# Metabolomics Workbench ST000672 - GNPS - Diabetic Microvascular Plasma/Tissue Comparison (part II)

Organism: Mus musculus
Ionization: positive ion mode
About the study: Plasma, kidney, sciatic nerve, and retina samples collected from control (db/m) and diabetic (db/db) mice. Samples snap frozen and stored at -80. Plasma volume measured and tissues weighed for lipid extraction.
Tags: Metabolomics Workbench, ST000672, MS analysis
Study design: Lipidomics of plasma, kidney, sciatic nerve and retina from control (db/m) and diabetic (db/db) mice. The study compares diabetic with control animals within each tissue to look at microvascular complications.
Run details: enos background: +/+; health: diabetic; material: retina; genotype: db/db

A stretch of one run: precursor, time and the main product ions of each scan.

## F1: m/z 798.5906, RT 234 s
# mz | RA
149.0230 | 23
167.0337 | 7
279.1598 | 8
391.2840 | 100
798.5820 | 14

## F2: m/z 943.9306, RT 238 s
# mz | RA
59.0630 | 18
767.2963 | 8
768.2934 | 5
885.3672 | 100
886.3710 | 70
887.3696 | 6
902.3929 | 11
903.3980 | 8
904.3461 | 9
904.8389 | 10
905.3470 | 47
905.8364 | 4
943.9249 | 10

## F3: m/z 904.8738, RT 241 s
# mz | RA
769.2936 | 7
809.3256 | 6
885.3658 | 31
886.3690 | 9
887.3719 | 100
888.3744 | 20
889.3728 | 4
904.8680 | 11

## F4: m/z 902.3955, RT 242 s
# mz | RA
649.2092 | 7
689.2404 | 7
767.2864 | 16
807.3178 | 13
885.3646 | 100
886.6149 | 6
887.0865 | 9
887.3231 | 10
887.5386 | 9
887.7629 | 7
888.0160 | 4
902.3915 | 13

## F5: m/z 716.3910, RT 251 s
# mz | RA
119.0864 | 18
285.1700 | 5
431.2260 | 12
563.2758 | 11
563.2930 | 8
565.2963 | 32
573.3965 | 8
654.1592 | 4
699.3716 | 97
699.5402 | 6
716.3975 | 100

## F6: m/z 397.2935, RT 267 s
# mz | RA
59.0629 | 100
60.0649 | 14
60.0849 | 14
88.1127 | 6
102.1305 | 5
155.0307 | 8
173.0390 | 5
173.0491 | 4
285.1661 | 13
338.3407 | 35
339.3475 | 19
352.3404 | 4
379.3144 | 6
397.2901 | 65

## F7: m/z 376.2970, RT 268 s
# mz | RA
88.1148 | 13
95.0870 | 8
193.1232 | 6
255.9567 | 4
256.9665 | 16
267.2620 | 6
316.0139 | 3
341.2920 | 8
341.3081 | 30
359.3133 | 47
376.2964 | 100

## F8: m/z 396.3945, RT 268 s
# mz | RA
59.0631 | 100
338.3432 | 11
396.3960 | 74

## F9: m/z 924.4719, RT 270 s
# mz | RA
509.2008 | 2
596.2030 | 3
596.2315 | 2
647.4719 | 3
647.5036 | 13
696.4991 | 1
697.5164 | 1
717.4913 | 4
837.4134 | 2
837.4377 | 23
837.4900 | 3
907.5156 | 2
907.5503 | 2
924.4778 | 100

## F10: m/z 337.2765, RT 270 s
# mz | RA
59.0566 | 10
59.0652 | 12
84.0815 | 37
98.9788 | 7
127.0892 | 11
152.0447 | 8
201.0469 | 9
254.1426 | 16
254.1595 | 11
279.0919 | 100
295.1897 | 51
295.2126 | 20
320.2335 | 12
337.2739 | 52

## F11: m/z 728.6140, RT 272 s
# mz | RA
149.0227 | 30
167.0316 | 9
279.1594 | 10
391.2829 | 100

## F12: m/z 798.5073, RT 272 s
# mz | RA
149.0227 | 21
167.0332 | 8
184.0727 | 6
279.1590 | 9
391.2843 | 100
408.3119 | 5
780.5557 | 5
798.5121 | 26

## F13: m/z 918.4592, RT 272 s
# mz | RA
223.9731 | 2
503.1876 | 39
733.4520 | 3
831.4247 | 18
918.4628 | 100

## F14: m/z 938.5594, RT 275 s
# mz | RA
59.0631 | 1
695.5019 | 12
880.5122 | 12
935.5457 | 1
938.5618 | 100

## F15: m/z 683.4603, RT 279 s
# mz | RA
59.0624 | 3
293.1717 | 2
293.2194 | 3
413.2765 | 3
480.3658 | 1
491.4541 | 1
492.4563 | 2
545.2796 | 3
563.3037 | 2
623.2554 | 1
623.3011 | 4
623.3292 | 4
625.2887 | 1
683.4689 | 100

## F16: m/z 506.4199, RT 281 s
# mz | RA
88.1133 | 100
123.1168 | 13
124.1200 | 5
366.3356 | 7
367.3395 | 15
432.3822 | 14
433.3870 | 86
506.4179 | 72

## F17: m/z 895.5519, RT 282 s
# mz | RA
505.4721 | 100
695.5053 | 19
696.5046 | 13
878.5375 | 11
895.5386 | 48

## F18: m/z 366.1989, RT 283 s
# mz | RA
88.1131 | 39
201.0448 | 18
265.1624 | 5
279.0927 | 100
284.2948 | 8
324.2416 | 4
349.3046 | 5
366.1998 | 28

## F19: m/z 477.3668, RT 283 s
# mz | RA
59.0627 | 40
404.3882 | 5
460.2771 | 2
477.3699 | 100

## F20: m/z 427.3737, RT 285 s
# mz | RA
83.0527 | 8
88.1151 | 4
100.1139 | 22
129.0538 | 45
139.0782 | 16
149.0255 | 5
165.0900 | 6
185.1230 | 100
189.1584 | 12
409.3588 | 63
409.3720 | 91
410.1855 | 18
427.3785 | 51

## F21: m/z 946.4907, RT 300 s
# mz | RA
503.1857 | 2
531.2174 | 43
859.4606 | 16
901.3413 | 3
946.4924 | 100

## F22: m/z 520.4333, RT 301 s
# mz | RA
88.1137 | 71
102.1289 | 27
123.1193 | 8
129.1042 | 4
130.1627 | 4
281.0510 | 4
446.3982 | 5
447.4022 | 12
503.3109 | 3
520.4381 | 100

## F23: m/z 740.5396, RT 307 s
# mz | RA
88.1144 | 7
350.3399 | 16
361.2682 | 2
551.4912 | 12
551.5173 | 2
599.5118 | 1
625.5040 | 2
681.4725 | 2
681.5046 | 1
722.5065 | 3
722.5306 | 2
723.4755 | 3
723.4984 | 2
740.5437 | 100

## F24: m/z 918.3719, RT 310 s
# mz | RA
503.1926 | 4
783.2610 | 5
823.2969 | 6
901.3456 | 100
918.3768 | 9

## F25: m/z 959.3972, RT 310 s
# mz | RA
59.0603 | 2
627.1666 | 3
627.1910 | 2
627.2191 | 1
631.1896 | 1
631.2100 | 1
874.5306 | 2
874.5482 | 4
899.5023 | 2
901.3757 | 1
959.4033 | 100

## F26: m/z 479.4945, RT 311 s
# mz | RA
88.1135 | 100
89.1169 | 24
479.4948 | 53

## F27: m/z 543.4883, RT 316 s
# mz | RA
123.1195 | 4
222.9893 | 2
225.0078 | 3
226.0111 | 2
236.0210 | 2
253.0375 | 3
303.3058 | 2
411.2692 | 2
452.4078 | 2
470.3965 | 12
508.3329 | 16
508.3629 | 5
525.3488 | 5
543.4872 | 100

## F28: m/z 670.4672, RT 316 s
# mz | RA
119.0845 | 22
413.3197 | 7
533.3812 | 7
653.4388 | 100
670.4688 | 59

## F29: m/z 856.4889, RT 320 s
# mz | RA
184.0737 | 3
186.0804 | 1
517.4727 | 1
671.4976 | 3
673.5073 | 2
693.4846 | 2
715.4683 | 19
733.4816 | 1
797.5015 | 1
813.4453 | 7
856.4910 | 100

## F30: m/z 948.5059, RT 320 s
# mz | RA
503.1885 | 3
533.2335 | 57
861.4714 | 20
948.5048 | 100

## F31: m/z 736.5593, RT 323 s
# mz | RA
184.0733 | 15
311.2593 | 8
595.4714 | 100
678.5067 | 56

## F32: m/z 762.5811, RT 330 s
# mz | RA
184.0724 | 27
621.4836 | 64
704.5199 | 100
762.5908 | 89

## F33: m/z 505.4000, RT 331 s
# mz | RA
59.0640 | 36
84.0861 | 6
115.0851 | 6
123.1150 | 6
150.0221 | 2
366.3774 | 6
429.3844 | 12
432.3610 | 5
432.3776 | 6
432.4057 | 6
432.4320 | 2
446.3928 | 2
503.8904 | 3
505.3977 | 100

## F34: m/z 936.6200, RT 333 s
# mz | RA
184.0730 | 8
751.5653 | 23
878.5676 | 100

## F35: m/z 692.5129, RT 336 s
# mz | RA
184.0735 | 100
357.0066 | 6
551.4966 | 9
577.5233 | 34

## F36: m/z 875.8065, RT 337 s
# mz | RA
184.0716 | 45
185.0854 | 7
368.1998 | 7
368.2178 | 6
503.1790 | 7
690.6539 | 17
788.6420 | 27
854.5687 | 100
855.5464 | 35
855.5720 | 70
855.5970 | 22
856.5711 | 25
872.7940 | 13

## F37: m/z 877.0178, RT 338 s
# mz | RA
184.0742 | 10
367.1992 | 4
503.1864 | 22
504.1871 | 7
546.2344 | 4
550.3140 | 3
695.4982 | 9
787.4559 | 5
788.4398 | 4
832.4454 | 4
874.4765 | 9
875.4500 | 7
875.4750 | 4
877.0198 | 100

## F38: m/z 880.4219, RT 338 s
# mz | RA
125.0000 | 6
184.0730 | 100
185.0758 | 40
186.0773 | 16
695.4999 | 4
877.7635 | 14

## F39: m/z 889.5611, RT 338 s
# mz | RA
184.0726 | 12
550.3300 | 5
629.5443 | 5
704.5512 | 6
717.4820 | 12
841.4726 | 13
878.5673 | 100
879.5703 | 12
880.5761 | 19
881.5805 | 11
882.5656 | 6
889.5607 | 24

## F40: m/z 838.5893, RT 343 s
# mz | RA
651.5321 | 14
652.5361 | 22
653.5375 | 74
695.5012 | 15
696.5042 | 29
697.5060 | 100

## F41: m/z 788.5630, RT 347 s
# mz | RA
603.5345 | 58
647.5028 | 100
730.5356 | 6

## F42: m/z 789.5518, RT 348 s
# mz | RA
603.5353 | 6
604.5373 | 51
647.5000 | 9
648.5060 | 100
731.5387 | 5

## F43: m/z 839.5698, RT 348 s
# mz | RA
652.5384 | 10
653.5423 | 11
654.5468 | 39
697.5168 | 9
698.5220 | 100
781.5563 | 6

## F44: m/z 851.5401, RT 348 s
# mz | RA
184.0744 | 8
651.5328 | 100
652.5345 | 61
696.5061 | 60
763.4457 | 4
764.4574 | 20
793.5545 | 13
834.5668 | 44

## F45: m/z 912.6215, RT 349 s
# mz | RA
184.0738 | 8
727.5637 | 52
854.5669 | 100

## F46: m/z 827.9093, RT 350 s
# mz | RA
184.0733 | 100
391.2904 | 25
437.3511 | 26
628.5312 | 23
628.5457 | 39
643.4872 | 31
652.5491 | 24
672.5131 | 32
740.4465 | 42
768.4549 | 64
769.5710 | 52
806.5608 | 26
809.5859 | 26
810.5420 | 26

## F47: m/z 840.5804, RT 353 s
# mz | RA
655.5548 | 16
697.5168 | 10
698.5212 | 19
699.5230 | 100

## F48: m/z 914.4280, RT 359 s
# mz | RA
184.0732 | 6
637.5550 | 4
651.5342 | 5
729.5776 | 30
856.5818 | 100
869.3777 | 11
914.4391 | 12

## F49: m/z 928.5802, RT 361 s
# mz | RA
723.5319 | 1
745.5147 | 15
869.5040 | 15
925.6175 | 1
928.5800 | 100

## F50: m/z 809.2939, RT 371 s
# mz | RA
184.0737 | 100
185.0764 | 34
186.0777 | 20
806.9943 | 5

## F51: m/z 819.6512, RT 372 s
# mz | RA
184.0733 | 17
732.5511 | 100
808.5762 | 4
819.6544 | 5

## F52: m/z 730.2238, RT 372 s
# mz | RA
184.0730 | 100
185.0761 | 10

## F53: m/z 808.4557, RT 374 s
# mz | RA
125.0002 | 6
184.0732 | 100
185.0762 | 47
186.0777 | 21
805.9920 | 14

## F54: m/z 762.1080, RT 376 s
# mz | RA
124.9981 | 5
184.0740 | 100
185.0764 | 28
186.0776 | 19
577.5120 | 7
621.4968 | 10
623.5052 | 8
624.5016 | 4
718.6143 | 4
758.5633 | 9

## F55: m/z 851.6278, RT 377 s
# mz | RA
623.5003 | 89
666.5495 | 4
764.5157 | 100
832.5824 | 4
851.6181 | 73

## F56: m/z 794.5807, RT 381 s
# mz | RA
184.0734 | 9
605.5493 | 54
649.5167 | 7
650.5226 | 7
651.5228 | 40
652.5272 | 25
653.5330 | 100
777.5619 | 4

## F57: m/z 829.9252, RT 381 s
# mz | RA
184.0705 | 31
601.5090 | 64
645.4732 | 16
646.4866 | 100
675.5508 | 26
732.5535 | 15
741.5352 | 27
742.5369 | 56
770.4801 | 87
784.5876 | 52
808.5851 | 40
809.5864 | 64
810.5639 | 24
810.6082 | 24

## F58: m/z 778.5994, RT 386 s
# mz | RA
184.0730 | 6
637.5169 | 100
720.5485 | 12

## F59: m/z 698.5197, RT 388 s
# mz | RA
266.2792 | 3
279.2659 | 3
309.2474 | 4
335.2593 | 27
337.2704 | 3
362.2531 | 2
363.2892 | 3
364.2619 | 21
390.2802 | 5
557.4900 | 10
681.4381 | 3
681.4677 | 7
681.5064 | 2
698.5110 | 100

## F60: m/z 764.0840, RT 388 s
# mz | RA
579.5370 | 16
623.5027 | 100

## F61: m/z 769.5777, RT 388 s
# mz | RA
340.2928 | 5
341.2953 | 4
626.5209 | 23
627.5247 | 21
628.5276 | 100

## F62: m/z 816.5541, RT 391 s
# mz | RA
675.5324 | 100
758.5676 | 21
816.5525 | 78

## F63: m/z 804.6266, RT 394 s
# mz | RA
184.0736 | 20
619.5682 | 5
621.4885 | 7
649.5307 | 6
663.5338 | 100
717.5616 | 5
745.4766 | 8
746.5689 | 73

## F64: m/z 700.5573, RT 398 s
# mz | RA
311.2586 | 100
337.2741 | 36
339.2906 | 11
362.2470 | 6
364.2609 | 16
390.2770 | 60
434.2668 | 6
559.5055 | 50
682.5192 | 5

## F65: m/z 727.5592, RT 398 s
# mz | RA
204.1824 | 6
361.2726 | 39
362.2782 | 97
363.2803 | 100
364.2711 | 86
365.2654 | 57
366.2680 | 50
367.2686 | 20
486.2876 | 9
487.2914 | 9
584.5094 | 15
585.5154 | 18
586.5167 | 97
709.5276 | 9

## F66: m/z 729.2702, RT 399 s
# mz | RA
184.0737 | 59
264.2689 | 19
265.2694 | 13
362.2775 | 12
363.2749 | 9
364.2853 | 12
365.2845 | 15
368.2668 | 13
533.5474 | 9
548.5385 | 25
549.5431 | 34
588.5273 | 9
711.5964 | 100
711.6409 | 8

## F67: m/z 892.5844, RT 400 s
# mz | RA
751.5642 | 89
832.5399 | 4
834.6023 | 34
892.5833 | 100

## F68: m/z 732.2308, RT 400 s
# mz | RA
184.0736 | 100
185.0769 | 10

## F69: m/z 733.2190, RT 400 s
# mz | RA
184.0729 | 100
185.0773 | 18

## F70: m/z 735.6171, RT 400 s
# mz | RA
86.0983 | 4
124.9999 | 12
184.0726 | 100
184.8575 | 7
184.9615 | 5
185.0748 | 41
497.3416 | 6
733.2249 | 19

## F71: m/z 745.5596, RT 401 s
# mz | RA
184.0733 | 31
551.5010 | 5
573.4861 | 9
697.4763 | 14
734.5633 | 100
735.5742 | 10

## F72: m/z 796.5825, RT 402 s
# mz | RA
184.0735 | 13
607.5608 | 2
627.5379 | 1
651.5362 | 2
653.5405 | 5
654.5437 | 3
655.5462 | 11
734.5784 | 1
735.5754 | 1
738.5964 | 1
757.5523 | 1
758.5479 | 1
794.0923 | 1
796.5794 | 100

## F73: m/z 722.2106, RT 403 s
# mz | RA
184.0722 | 100
185.0758 | 32
359.2577 | 47
551.5139 | 13
552.4811 | 17
552.5300 | 21
553.5092 | 39
578.5079 | 14
579.5170 | 14
579.5389 | 12
580.5287 | 32
581.5142 | 52
581.5356 | 40
679.5078 | 12

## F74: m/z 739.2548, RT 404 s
# mz | RA
184.0730 | 100
185.0751 | 41
186.0776 | 73
187.0800 | 21
280.3205 | 7
361.2736 | 13
378.2719 | 7
379.2835 | 8
553.5056 | 7
584.5089 | 29
598.5087 | 7
598.5409 | 10
736.5553 | 15
737.2159 | 14

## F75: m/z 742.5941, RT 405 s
# mz | RA
184.0731 | 100
313.2729 | 4
601.5166 | 90
627.5328 | 12
734.5660 | 11

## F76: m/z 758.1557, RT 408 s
# mz | RA
184.0734 | 100

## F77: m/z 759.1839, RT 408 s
# mz | RA
184.0729 | 100
185.0767 | 14
578.5020 | 4
735.5819 | 4
756.5527 | 10
757.5518 | 8

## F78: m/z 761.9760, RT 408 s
# mz | RA
125.0000 | 6
184.0728 | 100
185.0757 | 24
759.1573 | 4

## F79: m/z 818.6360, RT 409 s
# mz | RA
184.0730 | 16
633.5811 | 5
677.5496 | 40
760.5839 | 100

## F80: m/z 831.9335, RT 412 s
# mz | RA
184.0762 | 74
603.5334 | 83
744.5529 | 23
786.5896 | 15
786.6198 | 13
787.4343 | 17
788.4490 | 45
788.4885 | 19
810.5555 | 24
810.6053 | 100
811.5901 | 67
811.6169 | 65
812.5864 | 65
812.6240 | 17

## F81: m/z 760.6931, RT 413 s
# mz | RA
86.0978 | 4
125.0002 | 11
184.0728 | 100
184.8565 | 5
184.9621 | 6
185.1677 | 5
496.3379 | 6
758.1566 | 16

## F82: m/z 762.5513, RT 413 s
# mz | RA
184.0733 | 100
185.0762 | 39
186.0776 | 17
378.2751 | 6
385.2736 | 11
760.1526 | 8

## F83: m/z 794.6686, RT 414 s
# mz | RA
651.5329 | 20
652.5373 | 32
653.5391 | 100

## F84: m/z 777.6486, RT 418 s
# mz | RA
184.0735 | 59
364.2605 | 21
365.2641 | 13
385.2745 | 90
386.2769 | 100
392.2939 | 53
393.2965 | 42
413.3036 | 32
414.3084 | 44
627.5340 | 11
636.5430 | 90
759.5555 | 12
768.5562 | 12
769.5551 | 12

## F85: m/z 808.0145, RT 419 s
# mz | RA
184.0739 | 100
185.0756 | 10
652.5367 | 34
666.5610 | 12
749.5906 | 7
761.5827 | 6
762.5770 | 6
763.6055 | 5
782.5630 | 9
786.5988 | 47
787.6077 | 49
788.6065 | 19
788.6345 | 9

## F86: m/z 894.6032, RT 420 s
# mz | RA
184.0738 | 12
753.5804 | 66
811.6080 | 14
835.5993 | 7
836.6130 | 100

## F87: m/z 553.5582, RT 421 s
# mz | RA
264.2683 | 41
265.2722 | 43
282.2794 | 6
283.2838 | 6
517.5146 | 11
535.5266 | 100

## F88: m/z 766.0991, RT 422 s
# mz | RA
184.0726 | 58
362.2692 | 7
379.2934 | 11
387.2904 | 17
388.2945 | 20
580.5405 | 28
581.5103 | 7
603.5306 | 6
624.5004 | 28
624.5264 | 22
625.5198 | 100
651.5305 | 39
749.5919 | 7
764.1075 | 14

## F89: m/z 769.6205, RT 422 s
# mz | RA
341.3044 | 9
342.3081 | 8
627.5334 | 13
628.5355 | 100

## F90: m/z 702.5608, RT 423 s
# mz | RA
279.2698 | 5
313.2742 | 46
339.2905 | 100
364.2610 | 51
390.2763 | 28
462.2982 | 6
561.5223 | 46
684.5367 | 7

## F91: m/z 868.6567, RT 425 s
# mz | RA
184.0737 | 10
683.5944 | 5
810.5994 | 100
868.6488 | 26
